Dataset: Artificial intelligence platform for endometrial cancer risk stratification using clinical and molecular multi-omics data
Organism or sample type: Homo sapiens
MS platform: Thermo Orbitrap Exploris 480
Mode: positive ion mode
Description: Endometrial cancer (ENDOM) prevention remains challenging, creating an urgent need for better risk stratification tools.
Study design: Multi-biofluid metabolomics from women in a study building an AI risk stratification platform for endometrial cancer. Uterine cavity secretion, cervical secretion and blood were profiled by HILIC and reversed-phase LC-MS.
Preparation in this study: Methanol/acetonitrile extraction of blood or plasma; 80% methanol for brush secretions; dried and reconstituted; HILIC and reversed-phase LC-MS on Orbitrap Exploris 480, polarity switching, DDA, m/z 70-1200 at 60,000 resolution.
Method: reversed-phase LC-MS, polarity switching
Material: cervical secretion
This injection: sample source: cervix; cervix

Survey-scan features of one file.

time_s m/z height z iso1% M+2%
563 592.412 1.6e6 - - -
563 518.889 1.3e6 - - -
563 576.417 1.3e6 - - -
563 709.528 1.2e6 - - -
563 737.559 1.0e6 - - -
563 286.302 9.3e5 - - -
563 533.350 8.9e5 - - -
563 606.428 8.5e5 - - -
563 435.368 5.2e5 - - -
563 332.331 5.0e5 - - -
564 328.321 1.5e6 - - -
564 524.452 1.2e6 - - -
564 391.342 8.0e5 - - -
564 347.315 5.7e5 - - -
564 408.368 5.6e5 - - -
564 992.745 5.4e6 1 52 19
564 505.389 3.5e6 2 40 -
564 730.595 1.7e6 1 37 -
564 423.380 1.4e6 - - -
564 560.504 1.1e6 - - -
564 311.306 8.9e5 - - -
564 496.876 8.6e5 - - -
564 482.404 6.6e5 - - -
564 785.540 5.2e5 - - -
564 91.054 5.0e5 - - -
565 268.300 1.3e6 - - -
565 654.577 7.0e5 - - -
565 298.274 6.9e5 - - -
565 813.610 5.9e5 - - -
565 756.554 5.2e5 - - -
565 120.129 5.0e5 - - -
566 616.177 3.6e6 1 45 -
566 425.305 2.1e6 - - -
566 526.429 1.2e6 1 38 -
566 483.357 1.0e6 - - -
566 327.235 1.0e6 - - -
566 263.237 6.0e5 - - -
566 788.544 5.3e6 1 38 -
566 135.084 4.1e6 - - -
566 816.574 3.0e6 1 47 -
566 93.037 2.4e6 - - -
566 298.256 1.6e6 - - -
566 145.134 1.5e6 - - -
566 552.403 1.2e6 1 32 -
566 240.269 1.1e6 - - -
566 480.425 8.3e5 - - -
566 409.310 7.8e5 - - -
566 89.109 6.8e5 - - -
566 578.418 6.6e5 - - -
566 134.145 6.6e5 - - -
566 90.067 4.9e5 - - -
567 117.102 2.1e6 - - -
567 301.212 1.6e6 - - -
567 103.095 1.5e6 - - -
567 463.375 8.7e5 - - -
567 88.290 8.1e5 - - -
567 264.273 7.5e5 - - -
568 566.439 3.3e6 1 40 -
568 445.309 1.0e6 - - -
568 832.576 8.7e5 - - -
568 614.483 6.3e5 - - -
568 118.086 5.6e5 - - -
568 128.143 5.1e5 - - -
568 351.323 5.1e5 - - -
568 325.321 4.0e6 1 22 -
568 167.034 2.7e6 - - -
568 567.582 2.5e6 - - -
568 344.352 2.1e6 - - -
568 279.160 1.9e6 - - -
568 429.240 1.8e6 - - -
568 131.118 1.3e6 - - -
568 250.257 1.1e6 - - -
568 209.081 8.6e5 - - -
568 236.242 7.5e5 - - -
568 324.326 7.0e5 - - -
568 302.269 5.2e5 - - -
568 794.654 4.9e5 - - -
569 293.284 2.7e6 - - -
569 275.273 1.3e6 - - -
569 370.277 1.2e6 - - -
569 132.145 1.1e6 - - -
569 664.458 5.8e5 - - -
569 145.097 5.2e5 - - -
570 441.314 2.6e6 1 28 -
570 814.559 1.4e6 - - -
570 820.621 2.8e6 - - -
570 296.295 2.0e6 1 27 -
570 88.290 1.3e6 - - -
570 118.117 1.1e6 - - -
570 349.357 6.3e5 - - -
571 88.076 2.9e6 - - -
571 103.125 1.7e6 - - -
571 496.340 5.7e5 - - -
572 319.300 2.9e6 - - -
572 370.331 2.1e6 - - -
572 88.401 6.7e5 - - -
572 746.569 2.4e6 1 45 -
572 352.321 7.4e5 - - -
573 821.625 1.5e6 - - -
573 577.482 7.2e5 - - -
573 256.264 3.4e6 - - -
573 702.214 1.4e6 - - -
573 703.214 1.0e6 1 60 -
573 485.318 9.7e5 - - -
573 435.394 6.2e5 - - -
573 355.070 6.0e5 - - -
574 473.318 5.1e6 1 24 -
574 574.438 1.6e6 - - -
574 546.488 8.9e5 - - -
574 417.256 8.6e5 - - -
574 279.232 7.5e5 - - -
574 482.431 6.7e5 - - -
574 975.693 6.6e5 - - -
574 532.374 6.6e5 - - -
574 842.637 6.2e5 - - -
574 726.543 5.0e5 - - -
575 415.299 1.8e6 1 31 -
575 816.627 7.0e5 - - -
575 85.399 1.5e6 - - -
575 84.398 1.0e6 - - -
575 575.504 9.5e5 - - -
575 700.527 8.5e5 - - -
575 85.511 6.6e5 - - -
575 134.144 5.9e5 - - -
576 280.250 1.2e6 - - -
576 138.089 6.8e5 - - -
576 294.243 5.7e5 - - -
577 84.081 1.9e6 - - -
577 570.458 7.0e5 - - -
577 780.592 5.7e5 - - -
577 326.342 2.0e6 - - -
577 788.544 1.6e6 - - -
577 601.519 5.6e5 - - -
577 482.405 5.6e5 - - -
577 689.519 5.4e5 - - -
578 200.165 8.6e5 - - -
578 627.535 8.2e5 - - -
578 716.557 6.0e5 - - -
578 118.086 5.0e5 - - -
579 499.334 4.7e6 1 29 -
579 600.453 2.1e6 1 40 -
579 520.376 2.0e6 1 28 -
579 616.449 1.0e6 - - -
579 586.438 8.8e5 - - -
579 630.466 8.0e5 - - -
579 557.387 1.6e6 1 43 -
579 583.324 1.5e6 1 36 -
579 324.326 1.0e6 - - -
580 102.124 2.4e6 - - -
580 494.360 1.1e6 - - -
580 794.561 7.3e5 - - -
580 769.555 6.5e5 - - -
581 443.330 1.5e6 - - -
581 262.253 8.4e5 - - -
581 848.556 7.4e5 - - -
581 327.253 7.2e5 - - -
581 288.269 2.6e6 - - -
581 341.305 1.8e6 1 25 -
581 546.392 1.2e6 - - -
581 816.575 1.1e6 - - -
581 487.334 8.7e5 - - -
581 134.145 7.8e5 - - -
581 579.483 7.1e5 - - -
582 772.548 3.6e6 1 46 -
582 526.314 1.7e6 1 39 -
582 774.559 1.4e6 1 64 53
582 415.299 1.3e6 - - -
582 756.553 1.2e6 1 53 -
582 799.566 6.7e5 - - -
582 536.613 5.7e5 - - -
582 128.143 5.3e5 - - -
583 90.067 4.3e6 - - -
583 90.179 2.4e6 - - -
583 491.330 2.3e6 1 37 -
583 818.590 2.0e6 - - -
583 130.123 1.4e6 - - -
583 927.715 5.7e5 - - -
583 491.444 1.8e6 - - -
583 832.582 1.6e6 1 58 -
583 868.654 1.6e6 1 64 -
583 89.109 4.9e5 - - -
584 552.483 3.3e6 - - -
584 310.311 2.1e6 - - -
585 457.346 3.2e6 1 36 -
585 819.597 1.3e6 - - -
585 133.135 1.1e6 - - -
585 564.439 1.0e6 1 30 -
585 201.160 8.0e5 - - -
585 798.601 8.0e5 - - -
586 300.272 5.0e6 1 19 -
586 83.061 1.8e6 - - -
586 283.246 1.3e6 - - -
586 88.116 5.6e5 - - -
587 73.076 2.0e6 - - -
587 508.457 1.7e6 - - -
587 118.130 5.3e5 - - -
587 844.605 4.9e5 - - -
587 473.341 4.9e5 - - -
587 374.342 2.8e6 - - -
587 798.563 1.8e6 - - -
